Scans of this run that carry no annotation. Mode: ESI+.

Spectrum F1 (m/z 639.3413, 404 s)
medium, 5–30 % at m/z 142.0850, 149.0707, 159.0553, 166.0876, 175.0517, 183.0401, 184.0981, 262.1292, 263.1257, 359.1015, 543.3649.
large, > 30 % at m/z 261.1264, 541.3636, 542.3657.

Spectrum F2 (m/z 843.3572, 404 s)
medium, 5–30 % at m/z 131.0340, 195.0045, 281.0944, 284.1208, 295.0598, 306.1984, 323.0252, 395.1599, 445.2030, 468.1909, 644.0165, 653.2747, 739.3420.
large, > 30 % at m/z 843.3618.

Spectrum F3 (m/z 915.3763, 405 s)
medium, 5–30 % at m/z 136.0630, 281.0965, 294.2109, 299.1045, 348.0813, 367.1338, 467.1876, 553.2224, 557.2184, 600.1663, 639.2578, 725.3094.
large, > 30 % at m/z 293.2090, 915.3856.

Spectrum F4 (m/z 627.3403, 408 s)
medium, 5–30 % at m/z 159.0592, 177.0682, 183.0427, 184.0995, 243.1149, 530.3675, 531.3661, 541.9919, 542.0206, 560.0249, 625.0396.
large, > 30 % at m/z 261.1234, 529.3677, 624.0290.

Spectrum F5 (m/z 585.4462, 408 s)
medium, 5–30 % at m/z 96.0472, 99.0435, 114.0542, 138.0572, 198.1848, 292.2173, 304.2271, 324.2397, 370.2589, 371.2596, 558.0170.
large, > 30 % at m/z 126.0556, 144.0650, 322.2343.

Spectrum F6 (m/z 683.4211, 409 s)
medium, 5–30 % at m/z 96.0445, 126.0560, 145.0673, 198.1843, 304.2269, 310.2328, 323.2403, 352.2488, 371.2548, 585.4479, 586.4528.
large, > 30 % at m/z 144.0652, 322.2365, 370.2577.

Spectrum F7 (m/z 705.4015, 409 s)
medium, 5–30 % at m/z 96.0449, 169.0916, 238.1766, 267.0931, 339.6975, 407.1856, 424.2465, 437.2636, 451.2682, 609.4329, 610.4587.
large, > 30 % at m/z 423.2455, 607.4274, 608.4312.

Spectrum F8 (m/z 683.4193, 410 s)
medium, 5–30 % at m/z 96.0449, 98.0645, 145.0690, 209.1871, 292.2245, 311.2302, 323.2402, 371.2627, 585.4466.
large, > 30 % at m/z 126.0553, 144.0655, 322.2365, 352.2495, 370.2583.

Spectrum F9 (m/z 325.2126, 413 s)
medium, 5–30 % at m/z 95.0908, 119.0870, 126.0559, 134.0985, 135.0832, 145.0970, 167.1174, 169.1174, 172.1241, 179.1415, 187.1466, 263.2369, 307.0722.
large, > 30 % at m/z 325.2127.

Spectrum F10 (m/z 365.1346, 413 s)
medium, 5–30 % at m/z 74.9297, 113.0844, 121.1020, 157.0990, 165.0910, 187.0650, 191.1076, 197.1589, 225.0663, 230.0527, 250.0924.
large, > 30 % at m/z 325.2098, 326.2127, 365.1374.

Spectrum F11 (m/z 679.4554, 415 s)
small, ≤ 5 % at m/z 99.0406, 124.0929, 133.0893, 166.0834, 261.1319, 311.2361, 337.2216, 361.2408, 365.2148, 455.1562, 482.7365.
medium, 5–30 % at m/z 144.0668, 322.2369.
large, > 30 % at m/z 679.4579.

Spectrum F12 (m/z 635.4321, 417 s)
small, ≤ 5 % at m/z 115.0865, 144.0717, 159.0709, 171.1085, 212.9304, 233.1855, 261.1352, 357.2116, 386.9577, 514.3284, 515.3252, 547.3027.
medium, 5–30 % at m/z 365.1371.
large, > 30 % at m/z 635.4308.

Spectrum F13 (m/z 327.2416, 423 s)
large, > 30 % at m/z 81.1123, 86.1009, 91.0528, 107.0477, 114.0885, 121.0997, 131.1068, 173.0563, 195.1294, 208.1226, 221.0200, 275.1497, 285.1873, 325.2111.

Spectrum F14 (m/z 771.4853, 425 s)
small, ≤ 5 % at m/z 114.0759, 201.1168, 205.0685, 263.1467, 284.0305, 301.1357, 310.9893, 323.2184, 327.2296, 343.0691, 463.0228, 602.9506, 768.5361.
large, > 30 % at m/z 771.4825.

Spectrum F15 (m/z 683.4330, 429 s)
small, ≤ 5 % at m/z 86.1046, 90.0669, 101.0766, 230.1147, 385.1743, 395.2283, 405.1707, 439.1298, 448.5478, 518.0721, 641.0386.
medium, 5–30 % at m/z 144.0627, 301.1368.
large, > 30 % at m/z 683.4325.

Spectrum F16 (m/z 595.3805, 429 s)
small, ≤ 5 % at m/z 84.0803, 111.0391, 214.1137, 294.2442, 317.1975, 319.2224, 341.2634, 354.9852, 405.2052, 469.2280, 509.2630, 538.3226, 593.3453.
large, > 30 % at m/z 595.3790.

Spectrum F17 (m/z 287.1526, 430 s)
medium, 5–30 % at m/z 97.0625, 109.1163, 126.8561, 131.0931, 147.1152, 168.0798, 181.1251, 182.0900, 195.0916, 197.1057, 198.1164, 219.0915.
large, > 30 % at m/z 180.0813, 181.0856.

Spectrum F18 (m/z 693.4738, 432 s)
medium, 5–30 % at m/z 111.1145, 184.8909, 280.2690, 299.2625, 313.2707, 323.2444, 327.2258, 419.1718, 523.4694, 524.4670, 550.4937, 551.4940.
large, > 30 % at m/z 549.4845, 693.4760.

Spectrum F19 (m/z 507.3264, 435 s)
small, ≤ 5 % at m/z 95.0850, 136.0529, 155.0825, 183.0953, 194.0592, 205.0628, 229.9925, 261.1336, 294.9883, 333.2366, 369.2374.
medium, 5–30 % at m/z 132.0486, 184.1068.
large, > 30 % at m/z 507.3292.

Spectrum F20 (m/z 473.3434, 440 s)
medium, 5–30 % at m/z 112.0510, 130.0710, 136.0591, 145.0994, 161.0576, 177.0538, 182.0826, 189.1396, 213.0232, 250.0859, 261.1233, 294.0875, 423.0595.
large, > 30 % at m/z 473.3443.

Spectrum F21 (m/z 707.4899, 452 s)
small, ≤ 5 % at m/z 86.0788, 104.0540, 121.0670, 148.9558, 188.0969, 313.2609, 321.2332, 327.2222, 343.2138, 454.2733, 563.4968, 564.5062, 622.0427.
large, > 30 % at m/z 707.4904.

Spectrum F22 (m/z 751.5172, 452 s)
medium, 5–30 % at m/z 133.0907, 165.0911, 177.1174, 247.1956, 248.2129, 286.8347, 321.2437, 322.2433, 343.2206, 413.1345, 454.2626, 524.1073.
large, > 30 % at m/z 453.2599, 751.5118.

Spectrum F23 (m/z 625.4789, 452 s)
small, ≤ 5 % at m/z 455.9879, 475.9901, 558.0154.
medium, 5–30 % at m/z 327.2276, 393.9691, 477.9865, 540.0060, 541.0063.
large, > 30 % at m/z 622.0276, 623.0306.

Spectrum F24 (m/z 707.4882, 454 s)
small, ≤ 5 % at m/z 113.0590, 136.0714, 221.1500, 255.1534, 273.1696, 292.2306, 320.1628, 325.8068, 327.2237, 350.2610, 381.2814, 407.3167.
medium, 5–30 % at m/z 563.5060.
large, > 30 % at m/z 707.4910.

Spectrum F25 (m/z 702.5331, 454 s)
medium, 5–30 % at m/z 321.2408, 394.2598, 401.2204, 644.0150, 700.4109.
large, > 30 % at m/z 89.0572, 133.0852, 134.0892, 177.1111, 265.1689, 327.2311, 503.3037, 563.4993, 564.5018.

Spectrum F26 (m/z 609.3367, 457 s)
medium, 5–30 % at m/z 102.0402, 102.0684, 124.0799, 183.0340, 184.0964, 261.1259, 293.1986, 321.2338, 322.2739, 335.1299, 607.3314.
large, > 30 % at m/z 327.2310, 511.3510, 609.3416.

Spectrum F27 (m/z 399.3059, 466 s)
small, ≤ 5 % at m/z 109.1017, 116.0309, 133.0829, 192.1146, 201.0603, 269.9974, 311.9398.
medium, 5–30 % at m/z 114.0907, 115.9591, 116.9697, 199.0753, 217.1064, 237.1066.
large, > 30 % at m/z 399.3071.

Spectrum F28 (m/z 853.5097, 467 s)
medium, 5–30 % at m/z 95.0853, 109.0966, 149.1280, 241.1850, 260.1945, 314.2740, 405.2173, 489.3009, 851.5566.
large, > 30 % at m/z 239.2387, 259.1914, 313.2744, 497.4195, 498.4201.

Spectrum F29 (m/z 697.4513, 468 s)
medium, 5–30 % at m/z 95.0850, 97.1037, 111.1125, 116.0695, 123.1140, 190.8961, 207.2045, 311.2552, 371.2108, 495.2982, 510.4349, 525.4799.
large, > 30 % at m/z 523.4691, 697.4464.

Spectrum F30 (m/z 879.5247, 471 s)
medium, 5–30 % at m/z 149.1332, 167.1424, 260.1956, 265.2500, 266.2561, 311.2508, 340.2914, 431.3918, 449.3976, 525.4264.
large, > 30 % at m/z 259.1898, 339.2896, 523.4344, 524.4379.

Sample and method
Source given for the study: environmental samples
Instrument: maXis
Preparation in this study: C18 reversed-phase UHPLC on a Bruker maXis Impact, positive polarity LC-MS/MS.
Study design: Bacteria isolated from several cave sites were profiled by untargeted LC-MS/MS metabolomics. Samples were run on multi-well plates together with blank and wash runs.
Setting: cave
Material: bacterial isolate
Dataset: Cave Bacteria Metabolic Profiling
Repository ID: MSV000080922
